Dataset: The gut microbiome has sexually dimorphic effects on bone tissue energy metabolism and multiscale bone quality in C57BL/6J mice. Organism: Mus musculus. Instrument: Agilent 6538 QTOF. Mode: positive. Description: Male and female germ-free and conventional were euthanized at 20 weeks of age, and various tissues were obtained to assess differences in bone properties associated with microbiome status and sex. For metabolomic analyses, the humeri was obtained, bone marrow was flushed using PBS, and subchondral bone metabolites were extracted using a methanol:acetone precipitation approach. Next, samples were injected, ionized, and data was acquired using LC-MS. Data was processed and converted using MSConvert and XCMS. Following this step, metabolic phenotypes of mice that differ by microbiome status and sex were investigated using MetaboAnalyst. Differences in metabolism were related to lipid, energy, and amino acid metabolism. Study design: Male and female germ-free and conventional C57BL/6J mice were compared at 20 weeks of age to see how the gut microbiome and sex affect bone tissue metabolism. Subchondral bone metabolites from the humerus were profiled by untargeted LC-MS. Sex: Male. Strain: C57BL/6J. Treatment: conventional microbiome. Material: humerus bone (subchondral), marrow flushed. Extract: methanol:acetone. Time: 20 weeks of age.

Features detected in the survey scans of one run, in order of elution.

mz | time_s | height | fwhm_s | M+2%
134.093 | 19 | 6.1e3 | 42 | -
175.030 | 19 | 4.9e3 | 40 | -
134.016 | 19 | 4.7e3 | 39 | -
216.918 | 19 | 2.4e3 | 31 | -
213.007 | 19 | 2.3e3 | 41 | -
152.115 | 19 | 2.0e3 | 19 | -
133.956 | 19 | 1.8e3 | 38 | -
191.024 | 19 | 1.6e3 | 19 | -
230.979 | 19 | 1.4e3 | 39 | -
498.891 | 21 | 6.5e3 | 38 | -
176.141 | 21 | 4.1e3 | 42 | -
268.958 | 21 | 3.5e3 | 39 | -
651.855 | 21 | 2.1e3 | 20 | -
162.047 | 22 | 6.5e3 | 40 | -
162.012 | 22 | 2.6e3 | 39 | -
217.041 | 22 | 2.4e3 | 39 | -
269.985 | 22 | 1.8e3 | 18 | -
311.002 | 22 | 1.5e3 | 8 | -
121.086 | 24 | 6.0e3 | 41 | -
151.126 | 24 | 3.3e3 | 38 | -
136.045 | 24 | 1.7e3 | 35 | -
120.078 | 24 | 1.7e3 | 26 | -
177.010 | 24 | 1.3e3 | 35 | -
215.139 | 24 | 1.3e3 | 11 | -
160.031 | 25 | 3.2e3 | 39 | -
204.058 | 25 | 2.6e3 | 37 | -
107.965 | 26 | 4.5e3 | 40 | -
906.814 | 26 | 2.5e3 | 34 | -
204.053 | 26 | 2.0e3 | 14 | -
289.155 | 26 | 1.5e3 | 33 | -
515.882 | 26 | 1.5e3 | 24 | -
719.843 | 26 | 1.2e3 | 18 | -
176.062 | 28 | 6.8e3 | 40 | -
319.145 | 28 | 3.2e3 | 41 | -
188.026 | 28 | 3.2e3 | 40 | -
217.077 | 28 | 2.6e3 | 39 | -
289.119 | 28 | 2.5e3 | 40 | -
128.140 | 28 | 2.3e3 | 41 | -
366.956 | 28 | 1.7e3 | 35 | -
256.957 | 29 | 3.3e3 | 33 | -
200.945 | 29 | 1.7e3 | 14 | -
367.030 | 29 | 1.4e3 | 11 | -
242.922 | 29 | 1.4e3 | 10 | -
118.120 | 30 | 5.7e3 | 41 | -
255.054 | 30 | 3.5e3 | 39 | -
252.965 | 30 | 2.2e3 | 31 | -
215.124 | 30 | 2.1e3 | 15 | -
133.980 | 30 | 2.0e3 | 23 | -
104.104 | 30 | 1.7e3 | 8 | -
158.013 | 30 | 1.4e3 | 30 | -
267.113 | 32 | 1.6e3 | 18 | -
214.136 | 33 | 5.9e3 | 41 | -
305.154 | 33 | 4.1e3 | 43 | -
164.139 | 33 | 3.3e3 | 42 | -
355.141 | 33 | 2.0e3 | 41 | -
262.129 | 33 | 1.6e3 | 15 | -
189.044 | 33 | 1.4e3 | 25 | -
102.232 | 33 | 8.4e2 | 15 | -
241.039 | 34 | 1.9e3 | 11 | -
176.035 | 34 | 1.6e3 | 38 | -
104.958 | 36 | 2.4e3 | 29 | -
312.033 | 36 | 2.3e3 | 40 | -
269.991 | 36 | 2.0e3 | 11 | -
203.061 | 36 | 1.9e3 | 39 | -
240.171 | 36 | 1.5e3 | 16 | -
337.097 | 36 | 1.3e3 | 14 | -
369.258 | 37 | 1.6e3 | 20 | -
320.949 | 37 | 1.4e3 | 12 | -
217.103 | 39 | 6.9e3 | 14 | -
144.977 | 39 | 4.5e3 | 39 | -
191.024 | 39 | 1.7e3 | 15 | -
158.026 | 39 | 1.4e3 | 11 | -
213.144 | 40 | 1.3e3 | 8 | -
273.160 | 40 | 1.3e3 | 12 | -
259.108 | 40 | 1.2e3 | 12 | -
296.289 | 40 | 1.2e3 | 19 | -
303.135 | 40 | 9.9e2 | 14 | -
502.931 | 40 | 9.4e2 | 10 | -
233.072 | 41 | 2.3e3 | 40 | -
288.150 | 41 | 2.2e3 | 40 | -
349.176 | 41 | 1.6e3 | 40 | -
215.119 | 41 | 1.6e3 | 11 | -
215.139 | 41 | 1.5e3 | 15 | -
284.326 | 41 | 1.4e3 | 11 | -
106.901 | 41 | 1.3e3 | 12 | -
333.144 | 41 | 1.2e3 | 19 | -
295.087 | 43 | 6.6e3 | 40 | -
161.013 | 43 | 3.7e3 | 26 | -
203.026 | 43 | 1.9e3 | 29 | -
231.053 | 44 | 4.4e3 | 39 | -
190.039 | 44 | 2.4e3 | 40 | -
274.058 | 44 | 2.1e3 | 41 | -
389.243 | 44 | 1.9e3 | 41 | -
133.980 | 44 | 1.3e3 | 5 | -
226.152 | 45 | 7.0e3 | 41 | -
189.010 | 45 | 1.8e3 | 12 | -
104.104 | 45 | 1.8e3 | 8 | -
331.204 | 45 | 1.7e3 | 38 | -
507.324 | 45 | 1.2e3 | 10 | -
317.116 | 47 | 1.3e3 | 12 | -
171.182 | 47 | 1.1e3 | 18 | -
270.975 | 108 | 7.1e3 | 7 | -
194.161 | 112 | 6.8e3 | 12 | -
305.470 | 130 | 6.1e3 | 10 | -
216.140 | 133 | 7.5e3 | 12 | -
453.786 | 134 | 7.2e3 | 5 | -
303.959 | 135 | 7.4e3 | 8 | -
991.606 | 137 | 7.5e3 | 15 | -
259.086 | 138 | 7.3e3 | 8 | -
641.323 | 143 | 7.2e3 | 11 | -
634.839 | 146 | 7.1e3 | 5 | -
821.808 | 146 | 5.4e3 | 7 | -
753.826 | 149 | 6.1e3 | 11 | -
339.022 | 169 | 7.2e3 | 15 | -
486.264 | 172 | 7.6e3 | 5 | -
147.087 | 175 | 7.6e3 | 41 | -
320.090 | 182 | 5.8e3 | 8 | -
627.308 | 183 | 6.3e3 | 25 | -
977.594 | 183 | 5.5e3 | 5 | -
459.270 | 183 | 5.5e3 | 10 | -
340.355 | 187 | 6.9e3 | 5 | -
573.332 | 187 | 6.4e3 | 11 | -
234.976 | 188 | 7.4e3 | 16 | -
521.252 | 195 | 5.9e3 | 7 | -
423.211 | 197 | 6.3e3 | 10 | -
135.001 | 198 | 7.1e3 | 15 | -
107.965 | 198 | 6.1e3 | 14 | -
305.154 | 198 | 5.5e3 | 10 | -
103.998 | 199 | 4.8e3 | 14 | -
380.008 | 201 | 5.0e3 | 10 | -
200.950 | 202 | 6.0e3 | 10 | -
446.879 | 202 | 5.8e3 | 8 | -
243.936 | 203 | 6.8e3 | 15 | -
566.979 | 203 | 6.1e3 | 12 | -
164.139 | 203 | 6.0e3 | 16 | -
430.908 | 205 | 6.7e3 | 14 | -
106.948 | 205 | 6.7e3 | 7 | -
378.992 | 205 | 4.9e3 | 8 | -
573.332 | 206 | 6.0e3 | 5 | -
565.275 | 209 | 7.1e3 | 7 | -
114.088 | 210 | 7.2e3 | 11 | -
176.150 | 212 | 7.5e3 | 8 | -
222.864 | 213 | 5.6e3 | 29 | -
270.792 | 213 | 4.4e3 | 8 | -
272.787 | 214 | 5.1e3 | 7 | -
221.040 | 214 | 5.1e3 | 11 | -
398.735 | 214 | 4.0e3 | 7 | -
107.070 | 216 | 6.3e3 | 38 | -
122.160 | 216 | 6.1e3 | 14 | -
627.265 | 218 | 5.4e3 | 10 | -
304.735 | 218 | 4.5e3 | 11 | -
286.765 | 218 | 4.5e3 | 10 | -
1125.640 | 218 | 3.2e3 | 7 | -
288.765 | 220 | 5.8e3 | 15 | -
290.760 | 220 | 3.4e3 | 10 | -
306.736 | 220 | 3.1e3 | 10 | -
365.100 | 221 | 4.3e3 | 7 | -
105.179 | 226 | 4.4e3 | 14 | -
104.751 | 228 | 4.1e3 | 12 | -
104.833 | 228 | 3.5e3 | 16 | -
104.958 | 228 | 3.2e3 | 11 | -
604.318 | 229 | 6.6e3 | 7 | -
184.089 | 229 | 4.8e3 | 14 | -
254.810 | 229 | 4.7e3 | 20 | -
1169.664 | 229 | 4.2e3 | 8 | -
238.836 | 231 | 4.3e3 | 25 | -
240.834 | 231 | 3.7e3 | 22 | -
134.028 | 231 | 3.5e3 | 7 | -
104.954 | 232 | 3.7e3 | 10 | -
697.292 | 233 | 3.8e3 | 5 | -
681.323 | 235 | 5.4e3 | 7 | -
266.840 | 235 | 4.7e3 | 15 | -
229.149 | 235 | 3.7e3 | 11 | -
166.128 | 235 | 3.3e3 | 16 | -
250.862 | 236 | 4.9e3 | 18 | -
124.152 | 236 | 4.0e3 | 18 | -
192.121 | 237 | 7.4e3 | 22 | -
264.839 | 237 | 6.9e3 | 16 | -
272.178 | 237 | 6.6e3 | 10 | -
234.891 | 237 | 5.7e3 | 16 | -
226.948 | 237 | 5.5e3 | 8 | -
292.208 | 237 | 4.9e3 | 10 | -
258.896 | 237 | 4.1e3 | 12 | -
106.948 | 237 | 3.2e3 | 7 | -
176.141 | 239 | 3.9e3 | 10 | -
222.164 | 240 | 7.1e3 | 25 | -
626.829 | 240 | 5.9e3 | 10 | -
314.187 | 240 | 4.7e3 | 5 | -
130.155 | 240 | 4.2e3 | 14 | -
174.203 | 240 | 3.4e3 | 8 | -
374.934 | 244 | 7.5e3 | 11 | -
323.033 | 244 | 4.0e3 | 14 | -
406.881 | 246 | 7.5e3 | 14 | -
392.909 | 246 | 6.8e3 | 10 | -
350.920 | 247 | 7.0e3 | 12 | -
553.881 | 247 | 6.3e3 | 10 | -
114.062 | 247 | 5.3e3 | 11 | -
104.538 | 251 | 3.8e3 | 12 | -
130.155 | 252 | 4.6e3 | 25 | -
104.595 | 252 | 3.0e3 | 8 | -
638.367 | 254 | 4.7e3 | 8 | -
261.128 | 254 | 3.1e3 | 11 | -
288.174 | 255 | 6.0e3 | 15 | -
232.891 | 255 | 5.5e3 | 20 | -
327.877 | 255 | 5.4e3 | 23 | -
226.948 | 255 | 5.4e3 | 23 | -
131.959 | 256 | 3.7e3 | 20 | -
266.193 | 258 | 3.2e3 | 10 | -
176.141 | 259 | 4.2e3 | 26 | -
358.222 | 259 | 2.9e3 | 19 | -
384.967 | 261 | 6.1e3 | 26 | -
311.898 | 261 | 5.2e3 | 29 | -
170.037 | 261 | 3.8e3 | 8 | -
654.379 | 262 | 3.7e3 | 8 | -
253.945 | 262 | 3.6e3 | 5 | -
111.088 | 263 | 7.6e3 | 44 | -
416.910 | 263 | 6.4e3 | 27 | -
364.901 | 263 | 6.2e3 | 14 | -
473.874 | 263 | 3.8e3 | 10 | -
151.126 | 263 | 3.7e3 | 16 | -
104.954 | 263 | 3.0e3 | 10 | -
106.062 | 266 | 4.2e3 | 26 | -
104.573 | 266 | 2.8e3 | 11 | -
668.367 | 267 | 4.1e3 | 7 | -
248.866 | 269 | 5.8e3 | 22 | -
107.070 | 269 | 5.6e3 | 31 | -
264.839 | 270 | 6.6e3 | 14 | -
353.877 | 270 | 4.9e3 | 15 | -
541.866 | 270 | 4.1e3 | 15 | -
489.852 | 270 | 3.1e3 | 8 | -
269.917 | 271 | 5.6e3 | 20 | -
684.886 | 273 | 3.9e3 | 7 | -
394.869 | 274 | 6.7e3 | 8 | -
124.920 | 274 | 6.1e3 | 10 | -
478.830 | 274 | 6.1e3 | 8 | -
410.840 | 274 | 5.4e3 | 7 | -
328.009 | 277 | 6.0e3 | 5 | -
392.688 | 278 | 7.6e3 | 8 | -
327.984 | 278 | 7.0e3 | 7 | -
160.132 | 280 | 7.2e3 | 20 | -
241.996 | 280 | 6.4e3 | 7 | -
413.070 | 280 | 5.6e3 | 8 | -
354.977 | 280 | 5.1e3 | 10 | -
194.010 | 281 | 7.6e3 | 11 | -
339.003 | 281 | 7.1e3 | 11 | -
226.022 | 282 | 6.1e3 | 10 | -
231.164 | 282 | 4.9e3 | 7 | -
226.037 | 284 | 7.6e3 | 8 | -
210.048 | 284 | 6.9e3 | 15 | -
420.247 | 284 | 6.2e3 | 5 | -
706.395 | 285 | 5.4e3 | 5 | -
212.140 | 286 | 6.4e3 | 48 | -
323.033 | 286 | 5.0e3 | 8 | -
133.100 | 288 | 7.5e3 | 15 | -
118.063 | 288 | 5.4e3 | 11 | -
114.088 | 289 | 7.0e3 | 31 | -
146.056 | 289 | 5.1e3 | 10 | -
453.164 | 292 | 7.6e3 | 34 | -
121.063 | 292 | 7.3e3 | 5 | -
240.241 | 292 | 6.1e3 | 18 | -
214.136 | 292 | 5.0e3 | 5 | -
126.124 | 292 | 4.0e3 | 22 | -
241.147 | 293 | 5.1e3 | 11 | -
205.063 | 295 | 5.7e3 | 19 | -
214.222 | 296 | 6.2e3 | 7 | -
376.970 | 296 | 5.5e3 | 10 | -
201.928 | 296 | 5.4e3 | 14 | -
226.152 | 296 | 4.1e3 | 71 | -
348.007 | 297 | 6.9e3 | 25 | -
360.998 | 297 | 6.3e3 | 10 | -
147.087 | 297 | 4.9e3 | 31 | -
145.166 | 299 | 5.9e3 | 11 | -
287.932 | 299 | 5.1e3 | 12 | -
598.212 | 299 | 4.4e3 | 7 | -
271.960 | 299 | 4.3e3 | 12 | -
130.084 | 300 | 7.1e3 | 11 | -
483.354 | 300 | 3.7e3 | 5 | -
217.097 | 300 | 3.5e3 | 14 | -
570.214 | 303 | 7.0e3 | 8 | -
120.063 | 303 | 5.9e3 | 14 | -
171.182 | 303 | 3.0e3 | 14 | -
489.113 | 304 | 7.4e3 | 29 | -
124.380 | 304 | 3.4e3 | 8 | -
471.122 | 306 | 3.4e3 | 18 | -
114.891 | 307 | 5.7e3 | 26 | -
261.128 | 307 | 5.4e3 | 33 | -
556.199 | 307 | 4.9e3 | 10 | -
856.534 | 307 | 3.9e3 | 7 | -
742.430 | 308 | 3.2e3 | 7 | -
768.535 | 308 | 2.7e3 | 8 | -
511.091 | 310 | 4.7e3 | 5 | -
449.138 | 310 | 3.4e3 | 8 | -
409.276 | 311 | 3.4e3 | 8 | -
214.136 | 311 | 2.9e3 | 14 | -
567.228 | 311 | 2.6e3 | 7 | -
808.503 | 312 | 3.2e3 | 10 | -
393.302 | 312 | 2.7e3 | 11 | -
381.243 | 314 | 6.0e3 | 12 | -
365.273 | 314 | 4.5e3 | 11 | -
858.513 | 314 | 4.0e3 | 18 | -
194.112 | 314 | 3.7e3 | 12 | -
834.519 | 314 | 2.7e3 | 14 | -
810.512 | 314 | 2.1e3 | 12 | -
343.294 | 315 | 6.6e3 | 11 | -
554.282 | 315 | 4.5e3 | 10 | -
309.030 | 315 | 3.3e3 | 5 | -
530.279 | 316 | 6.5e3 | 12 | -
132.099 | 316 | 6.5e3 | 25 | -
812.533 | 316 | 6.3e3 | 19 | -
397.250 | 316 | 4.2e3 | 8 | -
299.121 | 318 | 4.9e3 | 27 | -
124.202 | 318 | 4.6e3 | 19 | -
287.902 | 318 | 3.8e3 | 8 | -
199.985 | 318 | 2.7e3 | 30 | -
449.146 | 318 | 2.7e3 | 19 | -
124.245 | 319 | 3.9e3 | 8 | -
814.546 | 319 | 2.8e3 | 18 | -
893.463 | 320 | 6.2e3 | 8 | -
447.761 | 320 | 3.4e3 | 5 | -
192.039 | 320 | 3.2e3 | 15 | -
124.373 | 320 | 2.8e3 | 12 | -
126.965 | 322 | 6.7e3 | 15 | -
395.097 | 322 | 3.3e3 | 33 | -
872.533 | 322 | 2.7e3 | 5 | -
788.534 | 323 | 4.6e3 | 25 | -
137.922 | 323 | 3.3e3 | 26 | -
318.908 | 323 | 2.5e3 | 15 | -
840.563 | 323 | 2.5e3 | 15 | -
260.948 | 325 | 4.7e3 | 18 | -
298.040 | 325 | 3.9e3 | 11 | -
262.946 | 325 | 3.3e3 | 11 | -
226.158 | 325 | 2.9e3 | 10 | -
169.055 | 325 | 2.9e3 | 12 | -
128.960 | 325 | 2.7e3 | 8 | -
139.104 | 326 | 7.3e3 | 44 | -
113.935 | 326 | 3.5e3 | 11 | -
122.903 | 329 | 6.2e3 | 44 | -
124.901 | 329 | 2.2e3 | 5 | -
118.173 | 330 | 3.5e3 | 14 | -
101.962 | 331 | 4.0e3 | 45 | -
118.294 | 331 | 2.1e3 | 11 | -
177.019 | 333 | 5.8e3 | 31 | -
141.068 | 334 | 4.1e3 | 14 | -
198.125 | 334 | 1.9e3 | 14 | -
166.133 | 335 | 5.5e3 | 11 | -
460.270 | 335 | 5.4e3 | 14 | -
137.917 | 335 | 4.8e3 | 26 | -
469.772 | 335 | 4.0e3 | 8 | -
570.247 | 337 | 6.1e3 | 12 | -
483.790 | 337 | 4.4e3 | 7 | -
530.319 | 337 | 4.1e3 | 12 | -
240.095 | 337 | 2.9e3 | 8 | -
361.269 | 337 | 2.9e3 | 7 | -
124.349 | 337 | 2.5e3 | 11 | -
124.408 | 337 | 2.3e3 | 10 | -
524.265 | 338 | 6.2e3 | 14 | -
564.242 | 338 | 2.6e3 | 7 | -
124.322 | 342 | 2.8e3 | 11 | -
257.242 | 342 | 2.3e3 | 18 | -
205.063 | 344 | 2.6e3 | 12 | -
476.269 | 345 | 5.8e3 | 10 | -
500.267 | 345 | 2.9e3 | 8 | -
128.140 | 345 | 2.1e3 | 12 | -
193.159 | 345 | 2.1e3 | 7 | -
124.901 | 346 | 2.4e3 | 10 | -
126.965 | 348 | 4.2e3 | 10 | -
162.109 | 348 | 2.4e3 | 12 | -
199.985 | 348 | 2.2e3 | 11 | -
114.891 | 348 | 2.2e3 | 12 | -
491.786 | 349 | 5.8e3 | 10 | -
197.974 | 349 | 2.9e3 | 10 | -
101.114 | 349 | 2.4e3 | 11 | -
124.431 | 349 | 2.0e3 | 8 | -
965.539 | 350 | 3.7e3 | 7 | -
107.965 | 350 | 3.4e3 | 15 | -
931.519 | 350 | 3.2e3 | 10 | -
310.016 | 350 | 2.9e3 | 11 | -
888.558 | 350 | 2.7e3 | 12 | -
116.102 | 350 | 2.4e3 | 12 | -
124.462 | 350 | 1.8e3 | 23 | -
296.044 | 352 | 3.0e3 | 12 | -
256.818 | 352 | 2.9e3 | 12 | -
933.530 | 352 | 2.6e3 | 8 | -
900.543 | 353 | 4.7e3 | 7 | -
553.079 | 355 | 7.0e3 | 19 | -
220.064 | 355 | 5.4e3 | 16 | -
887.552 | 355 | 3.6e3 | 15 | -
493.105 | 355 | 2.8e3 | 5 | -
471.122 | 356 | 7.2e3 | 10 | -
453.164 | 356 | 7.0e3 | 18 | -
139.100 | 357 | 7.0e3 | 12 | -
901.309 | 357 | 4.3e3 | 10 | -
923.294 | 359 | 4.4e3 | 8 | -
820.573 | 360 | 7.6e3 | 8 | -
818.591 | 360 | 6.7e3 | 7 | -
914.525 | 360 | 4.3e3 | 5 | -
166.128 | 361 | 6.2e3 | 50 | -
888.503 | 361 | 5.9e3 | 7 | -
124.287 | 361 | 3.8e3 | 10 | -
548.101 | 364 | 5.9e3 | 16 | -
